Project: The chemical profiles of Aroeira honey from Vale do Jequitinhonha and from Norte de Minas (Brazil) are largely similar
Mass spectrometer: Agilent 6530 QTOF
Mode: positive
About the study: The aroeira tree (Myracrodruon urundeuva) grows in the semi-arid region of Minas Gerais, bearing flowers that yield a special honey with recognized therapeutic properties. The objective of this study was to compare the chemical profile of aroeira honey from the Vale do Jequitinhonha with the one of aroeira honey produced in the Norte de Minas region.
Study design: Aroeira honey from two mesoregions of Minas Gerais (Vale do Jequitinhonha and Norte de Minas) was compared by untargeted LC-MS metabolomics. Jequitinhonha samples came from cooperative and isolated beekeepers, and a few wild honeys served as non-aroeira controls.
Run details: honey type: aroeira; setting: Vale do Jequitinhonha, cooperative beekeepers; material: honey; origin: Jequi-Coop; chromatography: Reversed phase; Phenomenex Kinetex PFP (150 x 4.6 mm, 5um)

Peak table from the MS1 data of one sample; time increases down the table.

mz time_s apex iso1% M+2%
245.076 682 1.3e3 - -
133.062 682 1.3e3 - -
167.034 682 1.2e3 - -
233.135 682 1.1e3 - -
151.073 682 1.1e3 - -
420.201 683 4.0e3 32 -
367.142 683 2.9e3 - -
384.190 683 1.4e3 - -
144.080 683 1.4e3 - -
263.056 683 1.2e3 - -
295.108 683 1.2e3 - -
307.109 683 1.2e3 - -
489.162 683 1.1e3 - -
221.065 683 3.4e3 - -
177.991 683 3.1e3 - -
265.035 683 3.1e3 - -
393.295 683 2.5e3 31 -
427.103 683 2.3e3 - -
369.061 683 1.9e3 - -
114.064 683 1.2e3 - -
389.158 683 1.2e3 - -
202.010 683 1.1e3 - -
202.123 683 1.1e3 - -
220.025 684 3.5e3 - -
264.053 684 3.4e3 - -
329.168 684 3.3e3 - -
178.997 684 2.6e3 - -
559.116 684 2.5e3 - -
163.005 684 2.5e3 - -
217.034 684 2.5e3 - -
483.168 684 2.1e3 - -
191.000 684 2.1e3 - -
249.077 684 2.1e3 - -
581.106 684 1.6e3 - -
393.114 684 1.6e3 - -
147.981 684 1.6e3 - -
209.006 684 1.6e3 - -
425.165 684 1.6e3 - -
223.062 684 1.5e3 - -
111.088 684 1.4e3 - -
359.174 684 1.4e3 - -
161.023 684 1.4e3 - -
353.151 684 1.3e3 - -
249.143 684 1.3e3 - -
378.087 684 1.3e3 - -
320.111 684 1.1e3 - -
387.051 685 5.0e3 32 -
231.066 685 4.9e3 - -
248.075 685 4.0e3 - -
108.055 685 4.0e3 - -
193.015 685 3.9e3 - -
210.967 685 3.6e3 - -
377.086 685 2.9e3 - -
597.308 685 2.9e3 - -
389.116 685 2.8e3 - -
385.081 685 2.8e3 - -
232.063 685 2.7e3 - -
439.054 685 2.3e3 31 -
255.089 685 2.1e3 - -
575.089 685 1.9e3 - -
363.113 685 1.9e3 - -
262.974 685 1.9e3 - -
186.042 685 1.7e3 - -
365.104 685 1.7e3 - -
369.100 685 1.7e3 - -
122.126 685 1.6e3 - -
324.973 685 1.6e3 - -
575.161 685 1.5e3 - -
240.992 685 1.5e3 - -
189.042 685 1.4e3 - -
194.994 685 1.3e3 - -
523.155 685 1.3e3 - -
201.118 685 1.3e3 - -
106.039 685 1.3e3 - -
209.111 685 1.3e3 - -
186.147 685 1.3e3 - -
277.098 685 1.2e3 - -
399.079 685 1.2e3 - -
441.295 685 1.1e3 - -
503.185 685 1.1e3 - -
213.002 685 1.1e3 - -
225.014 685 4.1e3 - -
287.015 685 2.3e3 - -
521.166 685 2.0e3 50 -
107.047 685 2.0e3 - -
136.074 685 1.9e3 - -
252.061 685 1.7e3 - -
451.020 685 1.4e3 - -
180.992 685 1.4e3 - -
131.065 685 1.2e3 - -
223.093 685 1.2e3 - -
359.165 685 1.2e3 - -
263.117 685 1.1e3 - -
331.103 686 4.4e3 - -
235.094 686 2.7e3 - -
102.126 686 2.4e3 - -
393.151 686 2.3e3 - -
315.151 686 2.2e3 - -
254.111 686 2.2e3 - -
393.187 686 2.2e3 - -
427.096 686 1.8e3 - -
273.004 686 1.3e3 - -
433.110 686 1.3e3 - -
133.097 686 1.2e3 - -
317.001 686 1.1e3 - -
377.177 686 1.1e3 - -
309.122 686 2.7e3 - -
391.208 686 2.3e3 - -
217.104 686 1.5e3 - -
359.094 686 1.2e3 - -
432.151 686 1.1e3 - -
401.158 687 2.7e3 35 -
174.086 687 2.2e3 - -
350.067 687 1.9e3 - -
450.208 687 1.9e3 - -
263.086 687 1.8e3 - -
352.097 687 1.4e3 - -
214.032 687 1.3e3 - -
174.089 687 1.6e3 - -
204.005 687 1.4e3 - -
233.134 687 1.1e3 - -
383.190 688 1.6e3 - -
270.084 688 1.5e3 - -
218.209 688 4.2e3 25 -
350.101 689 1.3e3 - -
149.111 689 1.2e3 - -
128.949 689 1.2e3 - -
160.074 689 1.1e3 - -
230.009 689 4.2e3 - -
395.202 689 2.4e3 - -
245.984 689 1.2e3 - -
120.951 689 1.1e3 - -
268.061 690 1.4e3 - -
265.019 690 1.3e3 - -
374.147 690 1.1e3 - -
120.078 691 2.1e3 - -
273.168 691 1.5e3 - -
108.078 691 4.2e3 - -
232.130 691 4.0e3 - -
172.072 691 1.8e3 - -
317.117 691 1.2e3 - -
163.117 691 1.2e3 - -
393.193 691 1.2e3 - -
384.201 692 3.6e3 - -
257.134 692 2.5e3 - -
163.072 692 1.7e3 - -
377.144 692 1.7e3 - -
397.140 692 1.6e3 - -
315.180 692 1.5e3 - -
155.104 692 1.4e3 - -
116.973 692 1.2e3 - -
745.419 692 1.1e3 - -
331.104 692 4.8e3 - -
267.114 692 2.9e3 - -
171.146 692 2.7e3 - -
172.036 692 2.2e3 - -
441.296 692 1.7e3 - -
410.172 692 1.3e3 - -
332.103 692 1.2e3 - -
296.129 693 2.8e3 - -
280.131 693 1.7e3 - -
339.132 693 1.6e3 - -
195.097 693 1.2e3 - -
315.144 693 4.4e3 - -
282.110 693 3.3e3 - -
389.109 693 2.2e3 - -
269.133 693 2.0e3 - -
252.105 693 2.0e3 - -
477.162 693 2.0e3 - -
186.144 693 1.3e3 - -
165.053 693 1.3e3 - -
142.945 693 1.2e3 - -
132.076 693 1.2e3 - -
249.039 694 3.6e3 - -
349.112 694 3.3e3 - -
212.087 694 2.9e3 - -
171.099 694 2.7e3 - -
135.078 694 2.2e3 - -
157.119 694 2.1e3 - -
279.086 694 2.0e3 - -
207.135 694 1.7e3 - -
453.113 694 1.6e3 - -
419.159 694 1.6e3 - -
367.124 694 1.5e3 - -
198.125 694 1.4e3 - -
253.137 694 1.2e3 - -
371.100 694 1.2e3 - -
402.180 694 1.2e3 - -
441.168 694 1.2e3 - -
271.109 694 1.1e3 - -
193.068 694 4.6e3 - -
240.135 694 4.4e3 - -
421.169 694 4.1e3 - -
625.248 694 4.0e3 - -
325.034 694 3.4e3 - -
603.268 694 3.3e3 43 -
185.115 694 3.0e3 - -
387.189 694 2.8e3 - -
153.088 694 2.5e3 - -
153.019 694 2.2e3 - -
513.138 694 1.7e3 - -
351.131 694 1.6e3 - -
277.098 694 1.5e3 - -
321.120 694 1.5e3 - -
231.050 694 1.5e3 - -
245.073 694 1.4e3 - -
245.029 694 1.3e3 - -
353.089 694 1.3e3 - -
481.106 694 1.2e3 - -
647.228 694 1.2e3 - -
327.134 694 1.2e3 - -
207.030 694 1.2e3 - -
247.129 694 1.1e3 - -
339.225 694 1.1e3 - -
255.056 695 4.4e3 - -
431.137 695 4.2e3 37 27
149.080 695 2.6e3 - -
407.121 695 2.4e3 - -
414.268 695 2.2e3 - -
459.127 695 1.9e3 - -
213.078 695 1.7e3 - -
423.161 695 1.4e3 - -
245.097 695 1.2e3 - -
194.072 695 1.2e3 - -
111.088 695 1.1e3 - -
641.213 695 1.1e3 - -
361.114 695 3.6e3 31 -
277.095 695 1.9e3 - -
505.208 695 1.4e3 - -
225.145 695 1.3e3 - -
443.154 695 1.2e3 - -
641.336 696 2.0e3 - -
383.165 696 1.1e3 - -
241.120 696 4.1e3 - -
149.056 696 3.0e3 - -
137.058 696 2.4e3 - -
478.166 696 2.0e3 51 -
109.070 696 1.7e3 - -
133.004 696 1.1e3 - -
257.120 697 4.0e3 - -
229.137 697 2.4e3 - -
259.120 697 1.3e3 - -
297.108 697 3.3e3 - -
133.925 697 1.8e3 - -
281.096 697 1.5e3 - -
121.057 698 4.5e3 - -
135.114 698 2.7e3 - -
237.098 698 2.3e3 - -
322.103 698 1.7e3 - -
163.070 698 1.1e3 - -
323.106 698 1.1e3 - -
269.098 698 2.2e3 - -
308.087 698 1.8e3 - -
315.107 698 1.5e3 - -
209.108 698 1.2e3 - -
281.042 698 1.2e3 - -
120.950 698 1.1e3 - -
153.126 699 1.4e3 - -
190.083 699 1.4e3 - -
385.145 699 1.3e3 - -
335.142 699 1.1e3 - -
109.098 699 4.7e3 - -
223.127 699 2.4e3 - -
133.097 699 1.6e3 - -
217.079 699 1.6e3 - -
382.147 699 1.3e3 - -
386.144 699 1.2e3 - -
126.964 699 1.1e3 - -
381.081 699 1.1e3 - -
337.117 700 4.0e3 - -
261.100 700 3.6e3 - -
532.294 700 2.1e3 - -
136.110 700 2.1e3 - -
109.072 700 2.0e3 - -
191.101 700 1.9e3 - -
151.109 700 1.5e3 - -
273.170 700 1.4e3 - -
181.052 700 1.4e3 - -
215.122 700 1.3e3 - -
119.083 700 1.2e3 - -
265.101 700 1.2e3 - -
234.143 700 1.1e3 - -
227.121 700 3.3e3 - -
313.158 700 2.3e3 - -
150.111 701 1.9e3 - -
446.166 701 1.6e3 - -
280.147 701 1.3e3 - -
105.032 701 1.3e3 - -
432.190 701 1.3e3 - -
315.112 701 1.3e3 - -
353.101 701 1.2e3 - -
349.181 701 1.1e3 - -
134.094 701 1.1e3 - -
318.120 702 3.3e3 - -
450.210 702 2.7e3 39 -
373.180 702 2.5e3 - -
261.127 702 2.2e3 - -
395.203 702 1.7e3 - -
315.150 702 1.7e3 - -
414.193 702 1.6e3 - -
111.083 702 1.4e3 - -
312.122 702 1.4e3 - -
406.215 702 2.5e3 44 -
240.135 702 2.0e3 - -
363.097 703 3.0e3 - -
410.148 703 3.0e3 - -
118.083 703 2.4e3 - -
286.142 703 2.2e3 - -
273.094 703 1.4e3 - -
455.179 703 4.1e3 33 -
130.156 703 3.4e3 - -
158.057 704 2.1e3 - -
369.061 704 1.6e3 - -
144.042 704 1.1e3 - -
130.062 704 2.8e3 - -
353.299 704 1.3e3 - -
307.108 705 1.7e3 - -
201.120 705 1.5e3 - -
100.929 705 1.5e3 - -
279.114 705 1.2e3 - -
477.819 705 1.2e3 - -
344.146 705 2.4e3 - -
123.114 705 1.9e3 - -
142.119 705 1.4e3 - -
217.099 705 1.4e3 - -
336.105 705 1.2e3 - -
167.032 705 1.2e3 - -
393.113 706 4.3e3 27 15
445.795 706 2.9e3 - -
143.060 706 1.6e3 - -
320.115 706 1.2e3 - -
153.088 706 1.2e3 - -
453.168 706 1.1e3 - -
232.025 706 3.7e3 - -
349.099 706 1.9e3 - -
417.198 706 1.4e3 - -
386.109 706 1.3e3 - -
541.251 706 1.2e3 - -
233.136 706 1.1e3 - -
108.053 706 1.1e3 - -
272.999 706 1.1e3 - -
107.047 707 4.6e3 - -
379.104 707 3.9e3 29 -
359.019 707 2.6e3 - -
368.095 707 2.4e3 - -
402.084 707 1.9e3 - -
207.044 707 1.8e3 - -
311.106 707 1.8e3 - -
123.042 707 1.5e3 - -
287.144 707 1.4e3 - -
441.023 707 1.3e3 - -
323.139 707 1.2e3 - -
175.021 707 3.5e3 - -
249.039 707 3.3e3 - -
363.119 707 3.2e3 - -
469.152 707 3.1e3 - -
479.116 707 2.5e3 - -
365.031 707 2.3e3 - -
221.028 707 2.2e3 - -
194.989 707 2.2e3 - -
306.099 707 1.8e3 - -
235.062 707 1.8e3 - -
248.956 707 1.6e3 - -
251.031 707 1.5e3 - -
204.008 707 1.3e3 - -
362.100 707 1.3e3 - -
265.019 707 1.2e3 - -
151.110 707 1.2e3 - -
237.106 708 2.9e3 - -
315.152 708 2.5e3 - -
105.041 708 2.4e3 - -
194.972 708 2.3e3 - -
348.083 708 2.2e3 - -
153.128 708 2.2e3 - -
371.062 708 1.6e3 - -
269.101 708 1.4e3 - -
389.201 708 1.3e3 - -
206.970 708 1.3e3 - -
133.047 708 1.2e3 - -
425.171 708 1.2e3 - -
317.113 708 1.2e3 - -
364.128 708 1.2e3 - -
369.099 708 1.1e3 - -
234.147 708 1.1e3 - -
209.114 708 4.2e3 - -
369.150 708 3.6e3 - -
291.192 708 3.5e3 - -
262.235 708 2.7e3 - -
253.100 708 2.2e3 - -
312.119 708 1.7e3 - -
303.143 708 1.5e3 - -
255.117 708 1.3e3 - -
442.172 708 1.2e3 - -
269.064 708 1.1e3 - -
283.083 709 5.1e3 21 -
289.099 709 4.0e3 - -
111.041 709 2.9e3 - -
181.119 709 2.5e3 - -
268.062 709 2.2e3 - -
163.110 709 1.9e3 - -
